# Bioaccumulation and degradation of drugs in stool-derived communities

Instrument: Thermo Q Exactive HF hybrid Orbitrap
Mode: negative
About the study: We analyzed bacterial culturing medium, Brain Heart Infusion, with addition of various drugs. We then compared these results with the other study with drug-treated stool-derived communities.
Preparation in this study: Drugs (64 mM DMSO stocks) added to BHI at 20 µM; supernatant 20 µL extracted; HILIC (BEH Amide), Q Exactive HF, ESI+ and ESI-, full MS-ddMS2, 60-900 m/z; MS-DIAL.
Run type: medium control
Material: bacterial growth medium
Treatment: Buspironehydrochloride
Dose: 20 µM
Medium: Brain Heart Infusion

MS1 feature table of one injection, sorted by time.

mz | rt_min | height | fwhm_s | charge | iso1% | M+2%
173.926 | 0.34 | 8.5e5 | 2 | - | - | -
299.919 | 0.34 | 8.2e5 | 1 | 1 | 14 | -
187.941 | 0.34 | 7.8e5 | 2 | - | - | -
144.923 | 0.34 | 7.3e5 | 5 | - | - | -
232.931 | 0.34 | 4.2e5 | 2 | 1 | 11 | -
218.929 | 0.34 | 3.1e5 | 1 | - | - | -
163.897 | 0.34 | 2.7e5 | 1 | - | - | -
362.876 | 0.34 | 2.6e5 | 3 | 1 | 28 | -
146.965 | 0.34 | 2.5e5 | 1 | - | - | -
221.903 | 0.34 | 2.3e5 | 1 | - | - | -
129.936 | 0.34 | 2.2e5 | 3 | - | - | -
229.937 | 0.34 | 2.1e5 | 2 | - | - | -
207.931 | 0.34 | 1.5e5 | 2 | - | - | -
140.912 | 0.34 | 1.4e5 | 1 | - | - | -
257.035 | 0.34 | 1.4e6 | 2 | - | - | -
231.033 | 0.34 | 3.3e5 | 2 | - | - | -
282.959 | 0.34 | 2.9e5 | 3 | - | - | -
259.030 | 0.34 | 2.0e5 | 2 | - | - | -
197.963 | 0.34 | 1.5e5 | 2 | - | - | -
215.033 | 0.34 | 1.5e5 | 3 | - | - | -
277.021 | 0.34 | 1.3e5 | 2 | - | - | -
102.956 | 0.34 | 1.3e5 | 4 | - | - | -
228.070 | 0.34 | 1.2e5 | 27 | - | - | -
240.911 | 0.35 | 2.8e5 | 3 | - | - | -
140.985 | 0.35 | 1.8e5 | 3 | - | - | -
180.973 | 0.35 | 1.6e5 | 4 | - | - | -
203.002 | 0.36 | 6.0e5 | 2 | - | - | -
587.383 | 0.36 | 3.0e5 | 2 | 1 | 33 | -
135.970 | 0.36 | 2.5e5 | 3 | - | - | -
136.909 | 0.36 | 1.8e5 | 4 | - | - | -
258.916 | 0.37 | 3.9e5 | 9 | - | - | -
180.899 | 0.37 | 3.8e5 | 3 | - | - | -
188.986 | 0.37 | 2.4e5 | 2 | - | - | -
96.959 | 0.37 | 2.0e5 | 22 | - | - | -
170.870 | 0.37 | 1.5e5 | 3 | - | - | -
233.154 | 0.37 | 4.5e5 | 2 | - | - | -
220.147 | 0.37 | 3.8e5 | 2 | - | - | -
180.030 | 0.37 | 3.0e5 | 2 | - | - | -
326.904 | 0.37 | 1.6e5 | 7 | - | - | -
365.216 | 0.38 | 4.3e5 | 2 | - | - | -
567.392 | 0.38 | 4.1e5 | 2 | 1 | 42 | -
239.129 | 0.39 | 5.8e5 | 2 | - | - | -
381.211 | 0.39 | 3.3e5 | 2 | - | - | -
223.134 | 0.39 | 1.6e5 | 2 | - | - | -
128.959 | 0.39 | 1.5e5 | 6 | - | - | -
239.060 | 0.39 | 1.4e5 | 2 | - | - | -
265.148 | 0.40 | 1.2e6 | 2 | 1 | 12 | -
547.017 | 0.40 | 9.4e5 | 2 | 1 | 23 | 49
545.019 | 0.40 | 4.6e5 | 2 | - | - | -
179.056 | 0.40 | 3.6e5 | 12 | - | - | -
502.224 | 0.40 | 1.3e5 | 2 | - | - | -
61.987 | 0.40 | 1.1e6 | 6 | - | - | -
365.247 | 0.40 | 6.3e5 | 2 | - | - | -
387.115 | 0.40 | 4.3e5 | 9 | - | - | -
118.050 | 0.40 | 4.3e5 | 15 | - | - | -
104.034 | 0.40 | 3.9e5 | 9 | - | - | -
119.034 | 0.40 | 2.7e5 | 3 | - | - | -
141.045 | 0.40 | 2.3e5 | 2 | - | - | -
470.198 | 0.40 | 1.5e5 | 2 | - | - | -
194.118 | 0.41 | 7.1e5 | 1 | - | - | -
309.171 | 0.41 | 6.4e5 | 2 | - | - | -
186.056 | 0.41 | 2.6e5 | 2 | - | - | -
196.007 | 0.41 | 2.1e5 | 2 | - | - | -
141.001 | 0.42 | 1.4e6 | 1 | - | - | -
293.176 | 0.42 | 1.2e6 | 2 | - | - | -
172.040 | 0.42 | 1.2e6 | 2 | - | - | -
180.066 | 0.42 | 1.1e6 | 2 | - | - | -
286.145 | 0.42 | 1.1e6 | 2 | - | - | -
214.087 | 0.42 | 9.2e5 | 1 | - | - | -
184.134 | 0.42 | 6.4e5 | 2 | - | - | -
135.044 | 0.42 | 6.4e5 | 1 | - | - | -
198.150 | 0.42 | 6.2e5 | 1 | - | - | -
367.231 | 0.42 | 5.0e5 | 2 | 1 | 33 | -
166.087 | 0.42 | 4.6e5 | 1 | - | - | -
253.145 | 0.42 | 3.0e5 | 1 | - | - | -
227.129 | 0.42 | 2.3e5 | 2 | - | - | -
319.039 | 0.42 | 1.5e5 | 21 | - | - | -
253.011 | 0.42 | 1.4e5 | 3 | - | - | -
365.025 | 0.42 | 1.4e5 | 6 | - | - | -
204.066 | 0.42 | 1.3e6 | 2 | - | - | -
149.024 | 0.42 | 1.3e6 | 2 | - | - | -
123.008 | 0.42 | 1.2e6 | 3 | - | - | -
164.035 | 0.42 | 1.0e6 | 2 | - | - | -
181.050 | 0.42 | 9.9e5 | 2 | - | - | -
459.281 | 0.42 | 9.4e5 | 2 | 1 | 27 | -
146.045 | 0.42 | 8.4e5 | 16 | - | - | -
209.004 | 0.42 | 7.7e5 | 2 | - | - | -
223.020 | 0.42 | 7.5e5 | 2 | - | - | -
241.011 | 0.42 | 6.3e5 | 2 | - | - | -
299.161 | 0.42 | 5.9e5 | 2 | - | - | -
214.108 | 0.42 | 5.4e5 | 2 | - | - | -
173.093 | 0.42 | 5.2e5 | 2 | - | - | -
276.124 | 0.42 | 5.1e5 | 2 | - | - | -
228.160 | 0.42 | 4.7e5 | 1 | - | - | -
109.029 | 0.42 | 4.6e5 | 2 | - | - | -
273.017 | 0.42 | 4.0e5 | 4 | - | - | -
205.029 | 0.42 | 4.0e5 | 2 | - | - | -
255.026 | 0.42 | 3.3e5 | 3 | - | - | -
214.145 | 0.42 | 3.1e5 | 2 | - | - | -
262.145 | 0.42 | 3.0e5 | 2 | - | - | -
483.103 | 0.42 | 2.7e5 | 1 | - | - | -
485.101 | 0.42 | 2.6e5 | 1 | - | - | -
219.008 | 0.42 | 2.5e5 | 3 | - | - | -
239.015 | 0.42 | 2.5e5 | 2 | - | - | -
331.023 | 0.42 | 2.5e5 | 2 | - | - | -
173.023 | 0.42 | 2.4e5 | 2 | - | - | -
311.169 | 0.42 | 2.3e5 | 4 | - | - | -
237.036 | 0.42 | 2.2e5 | 2 | - | - | -
207.008 | 0.42 | 2.2e5 | 2 | - | - | -
141.016 | 0.42 | 2.2e5 | 2 | - | - | -
283.021 | 0.42 | 2.2e5 | 3 | - | - | -
251.015 | 0.42 | 2.1e5 | 2 | - | - | -
289.012 | 0.42 | 1.9e5 | 6 | - | - | -
287.033 | 0.42 | 1.9e5 | 4 | - | - | -
301.012 | 0.42 | 1.8e5 | 5 | - | - | -
240.124 | 0.42 | 1.7e5 | 5 | - | - | -
268.130 | 0.42 | 1.7e5 | 2 | - | - | -
269.140 | 0.42 | 1.6e5 | 2 | - | - | -
204.993 | 0.42 | 1.6e5 | 2 | - | - | -
200.071 | 0.42 | 1.6e5 | 2 | - | - | -
269.006 | 0.42 | 1.6e5 | 3 | - | - | -
171.007 | 0.42 | 1.6e5 | 3 | - | - | -
313.032 | 0.42 | 1.6e5 | 3 | - | - | -
271.021 | 0.42 | 1.5e5 | 6 | - | - | -
253.030 | 0.42 | 1.5e5 | 2 | - | - | -
257.006 | 0.42 | 1.5e5 | 7 | - | - | -
192.066 | 0.42 | 1.4e5 | 3 | - | - | -
297.037 | 0.42 | 1.4e5 | 3 | - | - | -
200.998 | 0.42 | 1.3e5 | 9 | - | - | -
351.009 | 0.42 | 1.2e5 | 9 | - | - | -
144.991 | 0.43 | 1.2e6 | 2 | - | - | -
102.948 | 0.43 | 1.0e6 | 6 | - | - | -
249.153 | 0.43 | 1.0e6 | 2 | - | - | -
277.184 | 0.43 | 9.9e5 | 2 | 1 | 15 | -
186.040 | 0.43 | 9.9e5 | 2 | - | - | -
336.859 | 0.43 | 9.1e5 | 2 | - | - | -
191.019 | 0.43 | 8.9e5 | 2 | - | - | -
426.968 | 0.43 | 8.8e5 | 3 | - | - | -
153.022 | 0.43 | 8.3e5 | 2 | - | - | -
217.018 | 0.43 | 8.0e5 | 2 | - | - | -
79.956 | 0.43 | 7.9e5 | 2 | - | - | -
174.056 | 0.43 | 7.9e5 | 3 | - | - | -
226.018 | 0.43 | 7.7e5 | 2 | - | - | -
291.200 | 0.43 | 7.5e5 | 2 | - | - | -
215.038 | 0.43 | 7.2e5 | 2 | - | - | -
135.970 | 0.43 | 7.1e5 | 4 | - | - | -
176.998 | 0.43 | 7.0e5 | 2 | - | - | -
201.022 | 0.43 | 6.6e5 | 2 | - | - | -
235.926 | 0.43 | 6.1e5 | 2 | - | - | -
428.186 | 0.43 | 6.0e5 | 2 | 1 | 23 | -
172.991 | 0.43 | 6.0e5 | 2 | - | - | -
249.985 | 0.43 | 5.8e5 | 2 | - | - | -
224.935 | 0.43 | 5.8e5 | 2 | - | - | -
153.019 | 0.43 | 5.3e5 | 2 | - | - | -
92.995 | 0.43 | 4.9e5 | 2 | - | - | -
305.216 | 0.43 | 4.9e5 | 2 | - | - | -
128.996 | 0.43 | 4.4e5 | 2 | - | - | -
266.964 | 0.43 | 4.0e5 | 2 | - | - | -
354.240 | 0.43 | 3.9e5 | 2 | - | - | -
155.874 | 0.43 | 3.9e5 | 3 | - | - | -
230.013 | 0.43 | 3.8e5 | 2 | - | - | -
179.035 | 0.43 | 3.6e5 | 3 | - | - | -
230.946 | 0.43 | 3.3e5 | 2 | - | - | -
329.234 | 0.43 | 3.2e5 | 2 | - | - | -
309.044 | 0.43 | 2.7e5 | 2 | - | - | -
188.002 | 0.43 | 2.7e5 | 2 | - | - | -
299.919 | 0.43 | 2.7e5 | 3 | - | - | -
212.002 | 0.43 | 2.6e5 | 2 | - | - | -
188.071 | 0.43 | 2.6e5 | 4 | - | - | -
299.016 | 0.43 | 2.4e5 | 3 | - | - | -
293.049 | 0.43 | 2.2e5 | 2 | - | - | -
179.002 | 0.43 | 2.1e5 | 1 | - | - | -
87.924 | 0.43 | 2.1e5 | 8 | - | - | -
315.028 | 0.43 | 2.0e5 | 4 | - | - | -
381.019 | 0.43 | 1.8e5 | 2 | - | - | -
175.002 | 0.43 | 1.8e5 | 3 | - | - | -
382.199 | 0.43 | 1.8e5 | 2 | - | - | -
236.999 | 0.43 | 1.8e5 | 3 | - | - | -
221.024 | 0.43 | 1.7e5 | 2 | - | - | -
259.192 | 0.43 | 1.7e5 | 3 | - | - | -
319.003 | 0.43 | 1.7e5 | 5 | - | - | -
413.026 | 0.43 | 1.6e5 | 3 | - | - | -
349.013 | 0.43 | 1.6e5 | 3 | - | - | -
325.185 | 0.43 | 1.6e5 | 4 | - | - | -
165.066 | 0.43 | 1.6e5 | 6 | - | - | -
281.025 | 0.43 | 1.6e5 | 3 | - | - | -
317.006 | 0.43 | 1.6e5 | 3 | - | - | -
135.006 | 0.43 | 1.5e5 | 3 | - | - | -
267.010 | 0.43 | 1.5e5 | 2 | - | - | -
345.038 | 0.43 | 1.5e5 | 2 | - | - | -
386.172 | 0.43 | 1.5e5 | 2 | - | - | -
142.996 | 0.43 | 1.4e5 | 4 | - | - | -
299.198 | 0.43 | 1.4e5 | 2 | - | - | -
176.071 | 0.43 | 1.3e5 | 4 | - | - | -
245.971 | 0.43 | 1.3e5 | 5 | - | - | -
119.024 | 0.43 | 1.3e5 | 4 | - | - | -
295.041 | 0.43 | 1.3e5 | 3 | - | - | -
145.941 | 0.43 | 1.3e5 | 6 | - | - | -
183.848 | 0.44 | 1.2e6 | 2 | - | - | -
185.845 | 0.44 | 8.2e5 | 2 | - | - | -
